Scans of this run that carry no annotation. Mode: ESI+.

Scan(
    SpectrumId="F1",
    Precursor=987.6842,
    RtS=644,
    peak_mz=[441.2956,569.3816,442.3011,570.3823,571.3820,983.7151,226.9503,443.2993,984.7185,315.1547,457.2683,985.7391,362.9276,175.9596,441.1940,439.2863,458.2659,985.6664,570.4520,430.9087,440.2875,498.8988,568.5499,323.1602,316.1709,454.8439,906.8222,640.4877],
    rel_int=[100,70,29,19,11,11,10,7,7,6,5,5,5,5,5,4,4,4,4,4,4,3,3,3,3,3,3,3]
)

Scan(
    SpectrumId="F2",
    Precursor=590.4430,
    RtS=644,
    peak_mz=[590.4413,456.8415,184.8905,252.8768,388.8487,543.3631,200.9506,419.2363,588.4698,268.8760,388.9132,392.2253,426.7646,323.1423,158.9649,214.0871,553.3984,368.2878,588.3008,320.8660,525.8112,505.3072,546.9323,125.0588,391.2068,492.5475,155.1807,463.3073],
    rel_int=[100,48,44,42,42,35,34,30,30,29,28,26,26,25,25,25,25,24,23,22,22,22,22,21,21,21,21,20]
)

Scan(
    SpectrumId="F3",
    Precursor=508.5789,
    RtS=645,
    peak_mz=[508.5789,441.2921,306.8934,441.3569,163.1530,397.1047,226.9489,305.8580,318.8003,270.3099,257.2992,371.1696,158.9624,442.7296,447.7106,464.5310,471.7705,205.1881,242.9337,356.2897,469.3698,476.3861,250.8776,256.2976,297.3202,184.8860,442.2972,505.4681],
    rel_int=[100,31,17,12,10,9,9,9,9,8,8,8,8,8,8,7,7,7,7,7,7,7,7,7,7,7,7,7]
)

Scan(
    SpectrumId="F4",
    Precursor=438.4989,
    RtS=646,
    peak_mz=[438.4998,371.1528,284.9888,301.1870,369.1591,373.8588,311.9766,436.7455,315.1550,417.2822,186.8915,356.2746,300.7104],
    rel_int=[100,18,16,14,14,14,13,13,13,13,12,12,12]
)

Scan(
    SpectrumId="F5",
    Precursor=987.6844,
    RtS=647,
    peak_mz=[441.2976,569.3810,442.3006,570.3826,571.3851,984.7224,443.3034,985.7126,987.6948,983.7128,226.9525,438.5016,315.1581,457.2556],
    rel_int=[100,52,31,24,6,6,5,3,3,3,3,2,2,2]
)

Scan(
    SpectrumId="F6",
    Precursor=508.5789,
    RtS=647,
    peak_mz=[508.5781,441.2946,256.3012,226.9497,442.2997,229.7917,474.3031,437.9180,315.1594,284.2937,475.3093,478.2604,443.3245,186.8942,284.3272,227.9492,306.8893,257.3152,330.9713,413.2504,451.7925,453.7816,475.3701,346.8069,468.9818,505.3563,506.4524,471.7969],
    rel_int=[100,58,17,15,14,10,9,9,8,8,8,8,7,7,7,6,6,6,6,6,6,6,6,6,6,6,6,5]
)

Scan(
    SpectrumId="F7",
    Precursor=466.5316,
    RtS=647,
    peak_mz=[466.5339,226.9543,242.2874,214.2549,165.1242,263.1332,310.7123,208.9891,149.0243,297.7906,210.2225],
    rel_int=[100,13,10,10,8,7,7,7,7,6,6]
)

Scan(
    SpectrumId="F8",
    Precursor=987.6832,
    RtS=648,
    peak_mz=[441.2979,569.3807,442.2996,570.3832,226.9492,571.3871,438.5030,984.7394,443.3013,987.6965,983.7305,984.6990,315.1571,985.7167,439.2817,457.2544,439.5034],
    rel_int=[100,70,39,21,5,5,5,5,5,4,4,4,3,3,3,2,2]
)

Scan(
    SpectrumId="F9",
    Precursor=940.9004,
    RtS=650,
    peak_mz=[522.5945,523.5975,226.9508,362.9315,569.3821,524.6129,371.1657,522.6672,770.8626,828.7915,227.9608,416.8593,634.8750,646.7742,702.8651,217.0239,906.8516,163.1453,518.1890,288.2641,481.2117,570.2975,263.1331,495.7151,922.6723,323.2566,519.7352,774.7715],
    rel_int=[100,32,20,11,10,8,8,8,6,6,6,6,6,6,6,5,5,5,5,5,5,5,5,5,5,5,5,5]
)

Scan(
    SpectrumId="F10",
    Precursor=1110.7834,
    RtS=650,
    peak_mz=[569.3803,570.3865,226.9508,362.9260,430.9146,457.2522,566.8872,571.3889,305.1423,458.2567,158.9645,565.4439,838.8212,432.8468,431.9197,569.8887,770.8507,563.8087,498.9019,422.1100,323.1519,326.8847,570.6438,705.4462,306.1435,499.9742,546.2153,568.8961],
    rel_int=[100,24,12,11,10,9,7,6,4,4,4,4,4,3,3,3,3,3,3,3,3,3,3,3,2,2,2,2]
)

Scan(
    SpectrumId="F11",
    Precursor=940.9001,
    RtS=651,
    peak_mz=[522.5963,523.6004,226.9540,524.6005,158.9665,569.3827,671.0728,405.2531,430.9159,770.8558,938.7021,310.9259,260.8101,288.9233,294.9359,420.8481,457.2576,498.9143,284.9582,306.8923,522.6749,938.0132,260.9033,393.2069,515.1708,354.0348,441.2916,372.1669],
    rel_int=[100,54,17,11,6,5,5,5,5,5,5,4,4,4,4,4,4,4,4,4,4,4,4,4,4,4,4,3]
)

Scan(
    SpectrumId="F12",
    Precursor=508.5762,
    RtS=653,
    peak_mz=[508.5788,441.2927,442.3028,226.9557,306.8933,302.1856,417.0010,158.9621,254.2905,284.8136,316.8006,374.8749,155.1382,235.1691,439.1767,469.7918,243.2902,335.2247,460.8055,439.2929,487.8048,505.4271,256.2957,256.3227,392.3428,489.8115,443.2963,505.2973],
    rel_int=[100,52,29,22,15,9,9,8,8,8,8,8,8,8,8,7,7,7,7,7,7,7,7,7,7,7,7,7]
)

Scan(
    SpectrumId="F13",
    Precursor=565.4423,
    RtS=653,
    peak_mz=[226.9507,430.9117,362.9232,158.9658,565.4388,159.9675,563.5103,563.8458,287.2744,187.0300,495.3600,330.8585,559.4023,563.4247,312.3067,413.0272,563.4734,107.0454,296.9355,422.4654,218.1510,282.3098,563.6135,431.9186,86.0167,146.1225,309.2539,345.1366],
    rel_int=[100,59,56,38,31,27,20,17,17,16,16,15,15,15,15,15,14,14,14,14,14,14,14,13,13,13,12,12]
)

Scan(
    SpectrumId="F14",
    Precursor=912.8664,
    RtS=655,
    peak_mz=[494.5641,226.9500,495.5647,227.9546,320.8630,362.9287,158.9655,228.9745,338.0735,441.2992,500.5125,909.6320,300.0995,505.8973,187.1090,431.9153,159.9374,371.1555,556.2388,268.8463,496.5694,228.9504,332.8312,362.2362,573.4815,676.8655,367.2338,297.2719],
    rel_int=[100,57,50,20,17,16,14,14,13,13,13,12,12,12,11,11,11,11,11,11,10,10,10,10,10,10,10,9]
)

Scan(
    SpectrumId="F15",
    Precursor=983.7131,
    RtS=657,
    peak_mz=[441.2967,569.3796,570.3845,442.3010,983.7222,438.5023,457.2527,226.9521,430.9130,443.3000,565.4072,571.3931,316.1583,419.3174,456.8367,439.1474,569.3113],
    rel_int=[100,49,17,16,10,8,6,4,3,3,3,3,2,2,2,2,2]
)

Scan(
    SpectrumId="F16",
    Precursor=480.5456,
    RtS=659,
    peak_mz=[441.2987,442.3029,480.5469,402.1698,443.3079,341.2100,477.3289,395.6501,397.0013,211.0225,109.1003,315.1591,462.5166,218.9192,439.4853,442.2310,462.1529,477.2811,391.6575,436.1991,441.3608,439.1306,459.3085],
    rel_int=[100,37,27,6,6,6,5,5,4,4,4,4,4,4,4,4,4,4,3,3,3,3,3]
)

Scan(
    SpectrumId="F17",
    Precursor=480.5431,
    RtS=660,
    peak_mz=[441.2953,480.5475,442.3013,107.9411,434.0400,439.2807,405.0529,226.9550,383.9357,473.2411,354.7281,158.9649,256.2687,328.2463,217.7721,242.9225,409.1170,261.1092,442.3523,443.2854,457.6963,478.7824,144.1467,256.2082,324.8473,478.4994,209.9597,403.1283],
    rel_int=[100,45,41,7,7,7,6,6,6,6,6,5,5,5,5,5,5,5,5,5,5,5,5,5,5,5,5,5]
)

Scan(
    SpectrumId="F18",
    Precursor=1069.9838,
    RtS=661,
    peak_mz=[522.5933,523.5994,456.8454,362.9363,430.9119,524.8225,524.5967,864.7402,570.3800,592.8179,801.9199,569.3810,796.7595,782.7809,404.9447,441.3315,983.7296,267.1258,882.2292,227.9557,368.4440,912.8129,510.3258,311.9341,521.3062,724.7187,158.9622,702.8525],
    rel_int=[100,46,16,14,14,14,11,11,10,9,9,9,9,9,9,8,8,8,8,8,8,8,8,8,8,8,8,8]
)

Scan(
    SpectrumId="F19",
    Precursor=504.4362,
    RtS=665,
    peak_mz=[501.3308,226.9478,184.8872,441.2853,336.9257,388.8485,78.9432,445.4771,256.2943,396.4189,440.1619,502.3377,185.8880,326.3202,301.1421,502.3921,254.2909,284.3239,406.8981,458.2846,467.3023,473.7528,440.5127,475.3050,158.9599,327.8825,502.4830,320.8560],
    rel_int=[100,77,62,56,52,51,50,45,44,44,44,43,42,42,41,41,39,38,38,38,38,38,37,37,36,36,36,35]
)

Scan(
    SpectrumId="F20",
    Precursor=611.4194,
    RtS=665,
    peak_mz=[569.3806,570.3809,571.3888,611.4241,457.2557,441.2951,458.2561,282.3186,589.1991,226.9548,345.1293,459.2652,608.9291,568.6974,442.3034,577.3544,356.3499,283.3146,552.6307,200.9534,283.2604,351.0455,355.0922,424.3174,608.8898,252.8804,350.6503,587.3917],
    rel_int=[100,45,16,13,13,9,7,6,5,5,5,5,5,4,4,4,4,4,4,4,4,4,4,4,4,4,4,4]
)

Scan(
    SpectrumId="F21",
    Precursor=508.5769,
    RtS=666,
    peak_mz=[508.5809,441.2971,442.2977,226.9594,320.1329,443.3009,403.3765,256.3002,459.0902,316.7975,158.9599,307.7930,294.2803,453.7879,505.4189,371.9293,185.0592,318.8414,371.1505,485.4082,216.9155,335.2070,503.4162,506.5427,505.5151],
    rel_int=[100,55,21,11,8,7,7,6,6,6,5,5,5,5,5,5,5,4,4,4,4,4,4,4,4]
)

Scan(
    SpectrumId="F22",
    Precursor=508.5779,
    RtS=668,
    peak_mz=[508.5802,441.2938,442.3011,505.3447,443.2989,506.5177,318.7883,233.8010,374.9297,456.8583,469.7884,226.9544,243.9431,314.8133,107.9661,242.2858,413.2708,506.2742,498.7825,504.8734,506.3055,177.1100,465.3467,506.3414,256.2659,283.3247,506.0637,506.4267],
    rel_int=[100,31,20,10,10,10,9,8,7,7,7,7,7,7,7,7,7,7,6,6,6,6,6,6,6,6,6,6]
)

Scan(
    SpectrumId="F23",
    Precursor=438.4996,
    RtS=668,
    peak_mz=[438.5025,185.8915,315.1570,415.8929,242.2951,302.1793,142.1228,436.7485,435.4350,105.0696,90.9766,286.3110,397.0295,253.0166,343.9993,347.2668,371.1674,392.9510,275.8497,433.8664,387.8698,436.1331,312.7472,402.0625,430.5023],
    rel_int=[100,17,14,12,11,10,10,10,10,9,8,8,8,8,8,8,8,8,7,7,7,7,7,6,6]
)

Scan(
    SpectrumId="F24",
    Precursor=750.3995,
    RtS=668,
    peak_mz=[710.3845,709.3775,711.3822,712.3812,713.3999,747.8388,362.9273,746.8472,632.4233,226.9491,189.9873,230.9368,100.0746,184.8834,569.3666,247.1119,614.4576,207.0972,699.6539,242.2734,441.2860,498.9693,645.3530,693.3336,392.9195,685.4066,415.0166,289.9023],
    rel_int=[100,80,42,25,20,19,17,16,14,13,10,10,10,10,10,10,10,9,9,9,9,9,9,9,8,8,8,8]
)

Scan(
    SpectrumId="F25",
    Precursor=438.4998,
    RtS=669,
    peak_mz=[438.5019,384.1117,315.1523,404.9211,364.9378,402.7651,301.1732,362.8495,391.3467,405.4019,218.8811,293.2739,357.9448,435.4848],
    rel_int=[100,12,10,10,9,9,9,9,8,8,7,7,7,7]
)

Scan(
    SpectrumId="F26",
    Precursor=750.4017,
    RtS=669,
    peak_mz=[709.3807,711.3774,710.3830,712.3807,226.9514,747.8481,695.3537,135.0029,249.0587,413.3354,339.8512,746.8502,362.9253,747.7478,314.2661,745.8603,456.8412,166.1284,294.9395,495.5759,373.1780,711.5341,713.4020,748.8474,158.9649,379.9179,591.4140,618.5001],
    rel_int=[100,45,40,37,12,11,9,9,9,8,8,8,8,7,7,7,7,7,7,7,7,7,7,7,6,6,6,6]
)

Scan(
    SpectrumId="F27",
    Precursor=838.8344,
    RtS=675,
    peak_mz=[226.9517,294.9376,158.9655,441.2923,566.8854,634.8803,430.9143,702.8655,703.8699,362.9174,569.3687,570.3975,363.9288,255.1805,356.8197,667.4538,206.1444,77.9032,232.1118,393.9538,464.7800,758.2511,305.1310,158.9925,442.2999,70.9690,224.0708,291.1949],
    rel_int=[100,35,29,25,21,16,14,13,12,12,11,8,8,8,8,8,8,7,7,7,7,7,7,7,6,6,6,6]
)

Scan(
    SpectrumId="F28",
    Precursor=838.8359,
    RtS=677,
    peak_mz=[226.9517,362.9278,294.9399,566.8885,702.8573,158.9642,770.8577,441.3020,703.8615,570.3806,430.9082,569.3872,635.8566,498.9065,573.7587,495.9016,634.8864,295.9456,385.2203,534.9974,634.8472,183.1095,265.9595,519.2137,83.0813,288.9203,567.9040,569.4329],
    rel_int=[100,29,27,24,24,21,21,16,14,13,11,10,10,9,8,8,7,7,7,7,7,7,7,7,7,6,6,6]
)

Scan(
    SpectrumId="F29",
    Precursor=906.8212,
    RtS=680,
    peak_mz=[226.9520,702.8677,158.9651,903.5628,634.8782,362.9226,770.8465,904.5724,581.2635,494.5605,430.9122,838.8409,388.8972,294.9480,106.0798,311.1824,264.0120,216.9247,228.9565,852.0276,225.9277,768.8491,843.5603,524.2418,492.2423,567.8757,625.2716,685.4581],
    rel_int=[100,44,38,35,29,28,25,25,24,19,15,15,13,13,12,12,12,11,11,11,11,11,10,10,10,10,10,10]
)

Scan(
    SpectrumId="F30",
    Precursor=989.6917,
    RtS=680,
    peak_mz=[441.2950,569.3756,442.2968,570.3827,226.9529,985.7158,987.7072,986.7088,984.7220,159.0828,571.3706,410.8972,664.3355,160.0130,311.9308,430.9119,960.1622,160.9485,447.9223,137.0597,452.4271,462.8549,457.2517,571.4031,388.8461,441.9549,242.8622,362.9236],
    rel_int=[100,59,48,18,15,15,14,11,10,8,7,7,7,7,7,6,6,6,6,6,6,6,6,6,5,5,5,5]
)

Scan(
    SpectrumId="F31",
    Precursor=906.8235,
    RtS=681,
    peak_mz=[226.9510,770.8464,362.9219,904.5736,702.8469,634.8621,625.2585,581.2742,582.2730,294.9350,494.5640,430.9167,364.9440,566.9031,566.2484,498.9044,569.3880,158.9641,217.0885,838.8557,576.2755,837.5822,111.0403,903.5482,214.7691,899.4346,388.8346,397.2237],
    rel_int=[100,29,25,22,20,19,16,13,12,11,11,11,11,10,10,9,9,8,8,8,8,8,8,8,8,8,8,8]
)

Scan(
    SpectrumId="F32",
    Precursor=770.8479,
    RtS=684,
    peak_mz=[226.9513,498.9034,362.9232,634.8708,430.9100,158.9652,566.8875,770.8364,432.9135,228.9659,451.3233,312.9479,353.9156,421.8488,701.0026,206.1131,360.9602,523.4725,149.0924,499.9079,351.7248,407.1995,768.6017,263.1199,371.1853,456.8712,466.3134,522.5848],
    rel_int=[100,33,17,16,15,15,11,10,9,7,7,7,6,6,6,6,6,6,6,6,6,6,6,6,6,6,6,5]
)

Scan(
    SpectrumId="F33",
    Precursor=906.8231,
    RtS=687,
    peak_mz=[226.9516,904.5624,903.5657,362.9258,625.2638,770.8483,634.8728,430.9162,158.9670,702.8649,227.9492,566.8909,515.2538,591.2650,567.9033,566.2576,575.2617,581.2660,565.2354,569.3779,226.9855,498.8954,582.2795,547.2825,631.7534,295.9319,504.2524,608.2228],
    rel_int=[100,45,38,31,29,26,25,21,19,19,17,16,15,14,13,12,12,11,11,11,10,10,10,10,10,9,9,9]
)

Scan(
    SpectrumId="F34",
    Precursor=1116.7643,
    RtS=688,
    peak_mz=[569.3827,570.3849,226.9534,158.9650,498.8979,362.9272,430.9196,573.0254,570.7929,125.9643,571.3791,1053.3831,458.2596,719.8631,763.5063,405.9155,566.9033,240.0296,334.6611,457.2673,592.8395,702.8681,841.5398,983.3199,404.9096,572.4603,848.3091,143.9344],
    rel_int=[100,36,23,11,9,8,8,8,7,7,7,6,6,6,6,6,5,5,5,5,5,5,5,5,5,5,5,5]
)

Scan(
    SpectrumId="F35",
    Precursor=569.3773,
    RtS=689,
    peak_mz=[569.3812,226.9516,362.9273,430.9138,158.9642,294.9391,227.9550,457.2487,363.9273,530.5273,531.5298,464.5078,566.6228,431.9147,508.5365,566.5829,567.6213,73.9697,401.0974,522.5940,463.8324,181.0870,164.0008,336.9222,535.8268,335.8563,362.4066,566.3975],
    rel_int=[100,20,12,11,4,3,3,2,2,2,2,2,2,2,2,2,2,1,1,1,1,1,1,1,1,1,1,1]
)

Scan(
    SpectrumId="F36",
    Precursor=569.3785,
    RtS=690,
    peak_mz=[569.3806,226.9510,362.9270,430.9131,294.9384,158.9656,227.9552,566.6147,567.5756,431.9198,498.9037,363.9247,530.5255,432.9162,458.2564,469.3270,567.5081,522.5575,567.6201,551.0364,364.7327,364.9326,460.8535,427.2912,539.3387,169.0686,337.2438,270.9165],
    rel_int=[100,25,17,11,7,4,2,2,2,2,2,2,2,1,1,1,1,1,1,1,1,1,1,1,1,1,1,1]
)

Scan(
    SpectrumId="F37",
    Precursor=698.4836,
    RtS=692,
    peak_mz=[226.9506,430.9091,698.4868,566.8874,294.9373,498.9036,158.9654,563.4722,302.1967,669.4662,447.7067,526.4094,695.4747,662.5521,362.9258,629.5085,695.5430,178.1217,353.8932,279.1523,499.8946,634.9007,352.8979,423.8585,498.6626,644.4736,650.1455,353.0512],
    rel_int=[100,60,56,24,16,16,15,13,10,10,10,10,10,9,9,9,9,8,8,8,8,8,8,8,8,8,8,7]
)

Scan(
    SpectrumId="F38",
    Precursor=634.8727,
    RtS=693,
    peak_mz=[362.9254,158.9640,569.3806,226.9511,430.9172,498.8984,294.9322,227.9587,570.3878,632.6159,566.8908,454.4112,632.4453,541.3052,294.8373,631.6128,465.0214,393.1563,533.3554,228.9538,563.4545,431.9780,432.9271,534.5927,135.0470,201.1200,262.1803,243.9618],
    rel_int=[100,71,71,58,41,29,27,21,20,19,15,14,13,12,12,11,11,11,11,11,11,10,10,10,10,10,10,10]
)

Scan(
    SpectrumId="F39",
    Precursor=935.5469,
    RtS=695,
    peak_mz=[935.5532,226.9529,522.5933,634.8743,534.2583,430.9061,770.8561,579.2598,551.2368,477.2603,294.9387,667.2825,503.2431,859.5279,569.3710,441.2957,638.2776,866.5975,506.2773,666.8111,466.2467,578.2455,521.2613,565.2357,932.7303,420.8762,702.8706,802.7746],
    rel_int=[100,89,32,25,23,16,16,15,13,12,10,10,10,10,10,9,9,9,8,8,8,8,8,8,8,8,8,8]
)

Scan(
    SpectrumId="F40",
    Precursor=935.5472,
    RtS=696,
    peak_mz=[935.5524,534.2586,579.2597,226.9516,504.2417,522.5908,503.2431,505.2523,552.2393,638.2682,448.2183,362.9293,430.9092,580.2666,667.2734,507.2784,408.2426,535.2632,551.2251,551.2573,638.3002,702.8550,917.5543,639.2702,931.1955,649.2880,549.2717,550.2302],
    rel_int=[100,45,44,37,33,23,19,18,16,15,15,14,14,14,14,14,12,12,12,12,11,11,10,10,10,9,9,9]
)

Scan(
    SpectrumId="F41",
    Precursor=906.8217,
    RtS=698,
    peak_mz=[226.9498,904.5729,903.5543,661.3030,575.2625,362.9286,576.2632,838.8364,430.9138,702.8619,498.8926,770.8419,625.2660,158.9670,515.2405,771.8613,516.2379,517.2441,227.9502,566.8743,577.2723,660.2840,473.2289,886.5465,291.1000,294.9398,184.8942,393.6656],
    rel_int=[100,37,32,29,26,25,22,21,18,17,17,16,16,15,14,13,13,12,12,12,11,11,11,11,10,10,10,10]
)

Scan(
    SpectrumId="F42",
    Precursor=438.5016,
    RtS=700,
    peak_mz=[438.5039,371.1547,226.9393,436.2784,164.9145,185.9054,406.4003,325.1059,435.2895,316.1778,362.8191],
    rel_int=[100,17,12,9,9,9,9,8,8,8,8]
)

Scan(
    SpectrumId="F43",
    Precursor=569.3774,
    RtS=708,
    peak_mz=[569.3798,226.9488,362.9264,430.9125,158.9626,294.9383,531.5389,227.9520,363.9350,530.5255,324.2383,566.5836,264.1709,142.1252,566.6207,567.4189,403.9406,282.3072,410.9919,230.9217,292.1265,563.5352,423.1744,526.5374,363.0204,461.0545,466.5069,521.5798],
    rel_int=[100,80,39,27,20,17,17,16,13,12,12,10,10,9,9,9,9,8,8,7,7,7,7,7,7,7,7,7]
)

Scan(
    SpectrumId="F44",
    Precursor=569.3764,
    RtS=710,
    peak_mz=[569.3792,226.9522,362.9274,430.9142,294.9395,158.9651,566.6102,567.6287,227.9568,431.9228,567.4310,457.2654,530.5238,429.2891,520.5833,221.0007,550.5927,427.2789,205.9645,227.0213,315.8985,346.1365,433.9287,533.8198,477.3818,500.0994,407.1433,455.3197],
    rel_int=[100,54,31,18,12,7,6,4,4,3,3,2,2,2,2,2,2,2,2,2,2,2,2,2,2,2,2,2]
)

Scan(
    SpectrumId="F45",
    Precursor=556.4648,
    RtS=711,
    peak_mz=[556.4674,508.5416,294.9455,553.6118,517.4921,334.0749,508.2425,226.9572,302.8580,210.9823,553.8967,354.8929,120.9880,352.9057,323.2391,554.5819,216.9310,341.2583,362.9282,554.8748,375.6895,441.2929,238.2750,553.3948,420.8928,543.3680,197.9738,334.3114],
    rel_int=[100,31,14,14,13,12,12,11,11,10,10,10,10,9,9,9,8,8,8,8,8,8,8,8,8,7,7,7]
)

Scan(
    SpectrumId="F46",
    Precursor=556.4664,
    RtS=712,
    peak_mz=[556.4694,226.9485,352.8974,216.9223,554.3693,553.3760,554.8701,554.5876,553.4594,352.8081,509.5479,554.4199,341.2619,526.3820,420.8867,164.1002,508.5439,553.7966,348.2765,487.3093,516.5112,539.5098,553.8918,554.5541,392.3319,158.9653,499.9079,284.2938],
    rel_int=[100,13,9,8,8,8,6,5,5,5,4,4,4,4,4,4,3,3,3,3,3,3,3,3,3,3,3,3]
)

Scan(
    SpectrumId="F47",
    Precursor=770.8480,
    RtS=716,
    peak_mz=[226.9509,498.8999,430.9163,566.8912,158.9660,362.9263,702.8638,634.8712,431.9159,294.9394,768.6223,465.2308,227.9510,766.5612,768.6986,208.8856,499.8945,594.8511,162.9980,226.8204,377.2341,112.1421,389.0781,396.9939,427.3446,430.8460,623.2864,259.1224],
    rel_int=[100,31,31,30,23,16,16,14,11,9,9,7,7,6,6,6,6,6,6,6,6,5,5,5,5,5,5,5]
)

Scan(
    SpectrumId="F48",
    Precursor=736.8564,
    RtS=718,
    peak_mz=[226.9519,362.9231,158.9634,430.9103,570.3980,319.2291,315.9126,355.3887,540.6615,702.8774,113.1096,498.9087,364.9379,413.2384,705.4255,345.1187,554.8369,123.1209,666.3950,245.2225,426.3741,476.9425,603.4160,701.5927,205.1369,230.0030,490.7953,525.3913],
    rel_int=[100,32,28,27,12,11,11,10,10,10,10,9,9,9,9,9,9,9,9,9,9,9,8,8,8,8,8,8]
)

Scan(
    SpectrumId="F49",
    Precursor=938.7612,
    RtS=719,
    peak_mz=[227.0065,522.7247,923.7560,559.3548,585.3860,558.3556,635.0272,523.7316,363.0105,159.0005,557.3516,543.3361,643.4067,627.4008,935.7879,571.3745,644.4096,498.3234,514.3604,771.0468,431.0196,567.3647,673.4284,527.3683,539.3677,485.3060,865.7523,866.7376],
    rel_int=[100,66,45,44,41,38,36,36,34,33,33,30,29,28,27,27,27,26,26,26,26,24,24,22,21,21,20,20]
)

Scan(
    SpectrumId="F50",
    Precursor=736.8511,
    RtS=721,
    peak_mz=[227.0613,431.1201,567.1591,363.1063,159.0429,499.1435,364.0996,734.1948,433.1313,703.2058,732.9330,228.0639,353.0013,520.6731,448.1510,569.5901,647.7313,213.1780,295.0783,365.1096,525.0617,209.2574,278.9482,569.6568,481.5281,704.2290,733.1747,423.0966],
    rel_int=[100,27,22,18,16,14,14,13,11,10,9,9,9,9,8,8,7,7,7,7,7,7,7,7,7,7,7,7]
)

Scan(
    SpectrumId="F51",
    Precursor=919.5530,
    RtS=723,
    peak_mz=[563.5380,506.5089,578.5689,536.4961,535.5168,503.4860,579.5720,651.5936,519.5220,604.5611,622.5770,227.0609,477.4944,564.5415,901.9846,491.4820,505.4966,518.4825,507.5153,504.4925,902.9910,591.5494,565.5378,549.5142,492.4800,623.5785,592.5511,534.5217],
    rel_int=[100,90,87,67,64,60,54,54,53,52,51,46,40,39,38,38,36,35,33,32,32,30,28,28,27,24,24,23]
)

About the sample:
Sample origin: Cyanobacteria
Mass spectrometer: maXis
Study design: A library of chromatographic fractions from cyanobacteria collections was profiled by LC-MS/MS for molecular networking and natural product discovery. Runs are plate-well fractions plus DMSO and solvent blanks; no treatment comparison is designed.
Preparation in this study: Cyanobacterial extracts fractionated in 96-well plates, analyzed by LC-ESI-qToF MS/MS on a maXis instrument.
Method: LC-ESI-qToF MS/MS, maXis
Data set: Cyanobacteria
MassIVE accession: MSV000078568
